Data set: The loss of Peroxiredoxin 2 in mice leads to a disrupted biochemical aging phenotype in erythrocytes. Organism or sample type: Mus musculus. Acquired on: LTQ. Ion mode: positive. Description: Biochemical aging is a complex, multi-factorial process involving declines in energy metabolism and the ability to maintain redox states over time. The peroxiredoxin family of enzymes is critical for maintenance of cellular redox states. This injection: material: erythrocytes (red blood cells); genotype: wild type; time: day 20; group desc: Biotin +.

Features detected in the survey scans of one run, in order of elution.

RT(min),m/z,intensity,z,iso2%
3.87,208.1,3.2e4,-,-
3.88,467.3,3.8e4,-,-
3.88,125.2,1.3e4,-,-
3.88,459.6,1.1e4,-,-
3.89,811.0,4.9e4,-,-
3.89,474.2,1.6e4,1,-
3.89,337.0,1.0e4,-,-
3.90,810.7,3.7e4,-,-
3.91,104.2,6.0e4,-,-
3.91,273.2,2.5e4,-,-
3.91,433.4,2.1e4,-,-
3.91,826.6,2.0e4,-,-
3.91,436.2,1.1e4,-,-
3.92,805.9,1.6e4,-,-
3.92,351.1,1.3e4,-,-
3.92,420.1,1.2e4,-,-
3.92,370.3,1.1e4,-,-
3.92,352.2,1.1e4,-,-
3.92,242.1,2.3e4,-,-
3.92,425.4,1.7e4,-,-
3.92,806.2,1.3e4,-,-
3.93,211.1,4.5e4,-,-
3.93,189.1,3.7e4,-,-
3.93,329.9,3.0e4,-,-
3.93,490.1,1.5e4,-,-
3.93,264.1,1.3e4,-,-
3.94,489.3,2.4e4,-,-
3.94,496.3,1.9e4,1,22
3.94,327.2,1.7e4,-,-
3.95,321.0,7.0e4,1,-
3.95,326.3,3.8e4,-,-
3.95,304.1,3.0e4,-,-
3.95,604.9,2.1e4,1,-
3.95,305.1,1.7e4,-,-
3.95,408.3,1.5e4,-,-
3.95,386.3,1.5e4,-,-
3.95,403.3,1.4e4,-,-
3.95,406.3,1.1e4,-,-
3.96,325.3,8.5e4,-,-
3.96,318.1,7.9e4,-,-
3.96,411.1,7.6e4,-,-
3.96,303.1,6.4e4,-,-
3.96,300.2,4.1e4,-,-
3.96,603.1,2.9e4,-,-
3.96,244.1,2.3e4,-,-
3.96,627.1,1.8e4,1,-
3.96,718.9,1.7e4,1,-
3.96,370.2,1.6e4,-,-
3.96,388.1,1.4e4,-,-
3.96,387.2,1.2e4,-,-
3.96,415.2,1.0e4,-,-
3.96,601.5,1.0e4,-,-
3.96,343.2,9.8e3,-,-
3.96,404.1,1.7e4,-,-
3.96,390.3,1.1e4,-,-
3.97,227.2,5.0e4,-,-
3.97,408.9,2.3e4,-,-
3.97,317.2,2.0e4,-,-
3.98,190.1,8.0e4,-,-
3.98,174.2,5.4e4,-,-
3.98,218.0,5.4e4,-,-
3.98,222.0,4.9e4,-,-
3.98,191.1,3.5e4,-,-
3.98,221.1,2.3e4,-,-
3.98,827.0,1.8e4,-,-
3.98,518.4,1.8e4,1,-
3.98,511.1,1.6e4,-,-
3.98,261.1,1.4e4,-,-
3.98,400.3,1.0e4,-,-
3.98,373.3,1.0e4,-,-
3.98,471.2,4.9e4,1,13
3.98,247.1,2.0e4,-,-
3.98,335.2,1.2e4,-,-
3.98,521.2,9.9e3,-,-
3.99,411.6,8.2e4,-,-
3.99,186.1,8.0e4,-,-
3.99,341.0,1.0e4,-,-
4.00,340.3,1.3e4,-,-
4.00,386.4,1.2e4,-,-
4.00,376.2,1.1e4,-,-
4.00,333.1,1.7e4,-,-
4.01,520.2,2.2e4,1,-
4.01,805.2,2.0e4,-,-
4.01,428.0,1.0e4,-,-
4.02,533.4,2.1e4,1,20
4.02,542.8,1.0e4,-,-
4.02,540.4,1.6e4,1,-
4.02,810.1,1.6e4,-,-
4.02,332.3,1.2e4,-,-
4.03,331.2,1.8e4,-,-
4.03,296.0,1.6e4,-,-
4.04,475.7,2.4e4,1,-
4.04,295.2,1.6e4,-,-
4.04,156.2,1.4e4,-,-
4.05,329.6,2.8e4,-,-
4.05,359.2,3.4e4,1,-
4.06,361.2,1.9e4,-,-
4.07,562.0,1.5e4,-,-
4.07,412.1,4.9e4,-,-
4.08,254.1,3.3e4,-,-
4.08,268.1,2.1e4,-,-
4.08,367.2,1.6e4,-,-
4.08,577.6,2.3e4,1,-
4.08,408.4,1.7e4,-,-
4.08,154.2,1.3e4,-,-
4.09,577.3,2.1e4,1,-
4.09,478.5,1.0e4,-,-
4.10,410.8,5.1e4,-,-
4.10,298.2,2.5e4,-,-
4.11,410.2,4.9e4,-,-
4.11,159.2,2.5e4,-,-
4.11,412.9,1.5e4,-,-
4.11,322.5,9.9e3,-,-
4.12,318.4,1.1e4,-,-
4.13,356.2,4.6e4,1,18
4.13,425.2,1.0e4,-,-
4.13,338.5,1.1e4,-,-
4.14,329.2,2.2e4,-,-
4.14,292.1,1.5e4,-,-
4.14,126.2,1.4e4,-,-
4.14,344.0,1.3e4,-,-
4.15,270.0,4.7e4,-,-
4.15,810.8,4.6e4,-,-
4.15,393.2,1.8e4,-,-
4.15,416.3,1.5e4,-,-
4.15,804.9,1.2e4,-,-
4.15,444.0,1.1e4,-,-
4.15,411.1,7.6e4,-,-
4.15,409.2,2.9e4,-,-
4.15,373.2,2.0e4,-,-
4.15,621.4,1.8e4,-,-
4.15,414.1,1.3e4,-,-
4.16,287.1,1.8e4,-,-
4.16,363.2,1.6e4,-,-
4.17,455.0,1.4e4,-,-
4.17,368.2,1.4e4,-,-
4.17,250.1,1.3e4,-,-
4.18,605.0,1.3e4,-,-
4.18,405.2,1.1e4,-,-
4.18,338.1,1.0e4,-,-
4.18,255.1,4.4e4,-,-
4.18,403.4,1.4e4,-,-
4.18,439.1,1.4e4,-,-
4.18,575.0,1.3e4,-,-
4.18,610.9,1.2e4,-,-
4.18,312.2,1.2e4,-,-
4.18,433.5,1.1e4,-,-
4.19,194.3,6.5e4,-,-
4.19,253.2,4.6e4,-,-
4.19,226.1,4.2e4,-,-
4.19,216.1,3.3e4,-,-
4.19,240.1,3.1e4,-,-
4.19,331.1,2.3e4,-,-
4.19,606.0,2.0e4,1,-
4.19,326.3,1.8e4,-,-
4.19,406.6,1.7e4,-,-
4.19,809.7,1.2e4,-,-
4.19,643.4,1.0e4,-,-
4.20,305.2,1.2e4,-,-
4.20,315.2,2.8e4,-,-
4.20,409.8,2.3e4,-,-
4.20,132.2,1.9e4,-,-
4.20,250.4,9.9e3,-,-
4.21,242.1,2.5e4,-,-
4.22,410.6,3.3e4,-,-
4.22,392.2,2.4e4,-,-
4.22,390.4,1.3e4,-,-
4.22,332.2,1.1e4,-,-
4.23,670.4,6.9e4,-,-
4.23,590.2,1.6e4,-,-
4.23,424.8,1.1e4,-,-
4.24,671.2,8.8e4,-,-
4.24,593.0,5.0e4,1,-
4.24,672.8,4.7e4,-,-
4.24,669.5,3.4e4,-,-
4.24,336.9,2.1e4,-,-
4.24,463.9,1.0e4,-,-
4.24,630.9,1.0e4,-,-
4.24,670.2,5.2e4,-,-
4.24,307.0,1.5e4,-,-
4.24,686.8,1.3e4,-,-
4.26,345.2,1.0e4,-,-
4.26,411.0,6.4e4,-,-
4.26,355.2,3.6e4,-,-
4.26,254.0,2.1e4,-,-
4.26,377.1,1.2e4,-,-
4.27,155.1,3.4e4,-,-
4.28,666.3,1.6e4,1,-
4.28,286.0,1.6e4,-,-
4.28,361.2,1.2e4,-,-
4.28,292.1,1.0e4,-,-
4.29,157.2,3.7e4,-,-
4.29,225.1,2.1e4,-,-
4.29,390.1,1.8e4,-,-
4.29,264.2,1.6e4,-,-
4.29,521.1,1.2e4,-,-
4.29,389.2,1.1e4,-,-
4.30,498.1,1.3e4,-,-
4.30,315.2,2.3e4,-,-
4.30,312.5,1.2e4,-,-
4.31,302.2,1.8e4,-,-
4.31,154.3,1.7e4,-,-
4.31,393.1,1.5e4,-,-
4.31,277.1,1.5e4,-,-
4.31,333.1,1.2e4,-,-
4.32,410.2,4.5e4,-,-
4.32,330.1,2.9e4,-,-
4.32,144.2,1.4e4,-,-
4.32,508.3,1.1e4,-,-
4.32,806.2,1.4e4,-,-
4.34,409.1,2.7e4,-,-
4.34,117.2,2.1e4,-,-
4.34,306.1,1.3e4,-,-
4.34,523.1,1.3e4,-,-
4.35,526.2,1.1e4,-,-
4.35,360.3,1.0e4,-,-
4.36,537.6,1.7e4,-,-
4.37,448.2,2.0e4,1,-
4.37,538.1,1.4e4,-,-
4.37,532.9,1.1e4,-,-
4.37,362.1,1.0e4,-,-
4.37,319.3,1.1e4,-,-
4.38,408.6,2.1e4,-,-
4.39,552.2,1.4e4,-,-
4.39,804.5,1.0e4,-,-
4.39,337.1,1.3e4,-,-
4.40,566.8,1.3e4,-,-
4.40,568.8,1.1e4,1,-
4.40,573.4,1.0e4,-,-
4.41,383.3,2.9e4,-,-
4.41,805.3,1.8e4,1,-
4.41,618.3,1.3e4,1,-
4.41,142.2,1.2e4,-,-
4.41,365.0,1.2e4,-,-
4.42,382.1,4.9e4,-,-
4.42,586.2,1.1e4,-,-
4.43,281.1,2.9e4,-,-
4.43,338.2,2.4e4,-,-
4.43,346.2,2.1e4,-,-
4.43,343.2,1.9e4,-,-
4.43,349.2,1.0e4,-,-
4.43,597.0,1.1e4,-,-
4.44,231.0,5.7e4,-,-
4.44,261.2,1.8e4,-,-
4.44,413.2,1.7e4,-,-
4.44,596.0,1.3e4,-,-
4.44,524.1,1.1e4,-,-
4.45,411.6,8.6e4,-,-
4.45,328.2,1.9e4,-,-
4.45,388.3,1.7e4,-,-
4.45,456.1,1.6e4,-,-
4.45,611.0,1.6e4,1,-
4.45,578.6,1.1e4,-,-
4.45,608.3,1.1e4,-,-
4.45,425.5,1.7e4,-,-
4.45,339.2,1.5e4,-,-
4.45,415.7,1.1e4,-,-
4.46,426.1,6.3e4,1,-
4.46,408.9,3.2e4,-,-
4.46,504.1,1.8e4,-,-
4.46,522.9,1.2e4,-,-
4.46,609.9,9.9e3,-,-
4.47,148.3,3.9e4,-,-
4.47,347.2,2.9e4,-,-
4.47,315.2,2.3e4,-,-
4.47,625.9,2.1e4,1,-
4.47,348.2,2.1e4,-,-
4.47,310.1,1.2e4,-,-
4.48,352.2,1.4e4,-,-
4.48,353.2,1.4e4,-,-
4.49,220.1,4.4e4,-,-
4.49,390.5,1.7e4,-,-
4.49,342.3,1.0e4,-,-
4.50,470.2,3.6e4,1,16
4.50,655.1,1.7e4,-,-
4.50,450.2,1.0e4,-,-
4.50,104.2,7.5e4,-,-
4.50,827.5,7.2e4,-,-
4.50,431.3,6.0e4,1,-
4.50,475.4,5.8e4,1,21
4.50,273.2,4.9e4,-,-
4.50,387.3,4.0e4,-,-
4.50,433.3,3.9e4,-,-
4.50,259.2,3.4e4,-,-
4.50,805.8,3.2e4,1,-
4.50,447.3,3.1e4,1,-
4.50,813.2,3.0e4,-,-
4.50,495.5,2.9e4,1,-
4.50,100.2,2.9e4,-,-
4.50,375.3,2.3e4,-,-
4.50,287.1,2.2e4,-,-
4.50,523.6,2.2e4,-,-
4.50,403.3,2.1e4,-,-
4.50,305.2,1.9e4,-,-
4.50,275.1,1.9e4,-,-
4.50,524.4,1.8e4,-,-
4.50,337.1,1.8e4,-,-
4.50,455.0,1.7e4,-,-
4.50,377.7,1.5e4,-,-
4.50,808.9,1.5e4,-,-
4.50,373.2,1.4e4,-,-
4.50,445.5,1.4e4,-,-
4.50,566.8,1.4e4,1,-
4.50,610.3,1.3e4,1,-
4.50,804.7,1.3e4,-,-
4.50,252.1,1.3e4,-,-
4.50,429.0,1.2e4,-,-
4.50,537.5,1.2e4,-,-
4.50,492.2,1.2e4,-,-
4.50,406.3,1.2e4,-,-
4.50,319.2,1.2e4,-,-
4.50,463.4,1.2e4,-,-
4.50,435.2,1.2e4,-,-
4.50,430.3,1.2e4,-,-
4.50,443.2,1.1e4,-,-
4.50,496.9,1.1e4,-,-
4.50,449.4,1.1e4,-,-
4.50,464.3,1.1e4,-,-
4.50,565.7,1.1e4,-,-
4.50,512.0,1.1e4,-,-
4.51,303.2,1.5e4,-,-
4.51,331.3,1.5e4,-,-
4.51,669.9,1.2e4,1,-
4.52,504.1,2.6e4,1,-
4.52,519.2,1.6e4,1,-
4.52,266.2,1.5e4,-,-
4.52,365.4,1.0e4,-,-
4.53,810.5,3.3e4,-,-
4.53,291.2,1.5e4,-,-
4.53,398.2,1.1e4,-,-
4.54,236.0,3.8e4,-,-
4.54,214.2,3.5e4,-,-
4.54,270.1,3.1e4,-,-
4.54,290.1,2.3e4,-,-
4.54,441.3,1.4e4,-,-
4.54,276.1,1.3e4,-,-
4.54,292.1,1.3e4,-,-
4.55,187.0,5.2e4,-,-
4.55,413.3,1.6e4,-,-
4.55,540.0,1.6e4,1,-
4.55,529.0,1.2e4,-,-
4.55,714.0,1.0e4,1,-
4.55,435.1,9.9e3,-,-
4.56,384.3,1.4e4,-,-
4.56,541.2,1.2e4,-,-
4.57,233.2,4.2e4,-,-
4.57,336.8,1.8e4,-,-
4.58,210.1,8.6e4,-,-
4.58,232.1,5.4e4,-,-
4.58,423.1,1.8e4,-,-
4.58,624.9,1.8e4,-,-
4.58,620.2,1.5e4,-,-
4.58,552.0,1.2e4,1,-
4.58,549.0,1.2e4,-,-
4.58,240.2,2.8e4,-,-
4.58,619.2,1.5e4,-,-
4.58,804.8,1.4e4,-,-
4.58,434.2,1.0e4,-,-
4.59,208.2,4.5e4,-,-
4.59,116.2,2.3e4,-,-
4.59,573.0,1.7e4,1,-
4.59,563.3,1.1e4,-,-
4.59,568.8,1.0e4,1,-
4.59,391.0,7.0e4,-,-
4.59,388.2,5.0e4,-,-
4.59,373.2,3.8e4,-,-
4.59,409.7,3.4e4,-,-
4.59,309.1,1.6e4,-,-
4.59,536.4,1.6e4,-,-
4.59,371.2,1.5e4,-,-
4.59,393.3,1.5e4,-,-
4.59,428.1,1.3e4,-,-
4.59,806.0,1.3e4,-,-
4.59,457.9,1.1e4,-,-
4.59,467.3,1.0e4,-,-
4.60,316.2,7.7e4,1,-
4.60,372.2,2.3e4,-,-
4.60,115.2,2.2e4,-,-
4.60,585.3,1.7e4,-,-
4.60,579.6,1.6e4,-,-
4.60,570.7,1.2e4,1,-
4.61,284.2,4.5e4,-,-
4.61,285.2,2.8e4,-,-
4.61,584.2,2.4e4,-,-
4.61,312.2,2.3e4,-,-
4.61,408.5,2.0e4,-,-
4.61,370.2,1.1e4,-,-
4.61,595.0,2.9e4,-,-
4.61,386.5,1.0e4,-,-
4.62,338.2,4.3e4,-,-
4.62,826.6,2.6e4,-,-
4.62,345.1,1.8e4,-,-
4.62,729.9,1.5e4,-,-
4.62,144.2,1.4e4,-,-
4.62,422.1,1.3e4,-,-
4.62,424.2,1.3e4,-,-
4.62,340.3,1.2e4,-,-
4.62,724.0,1.2e4,1,-
4.62,449.5,1.2e4,-,-
4.62,538.3,1.0e4,-,-
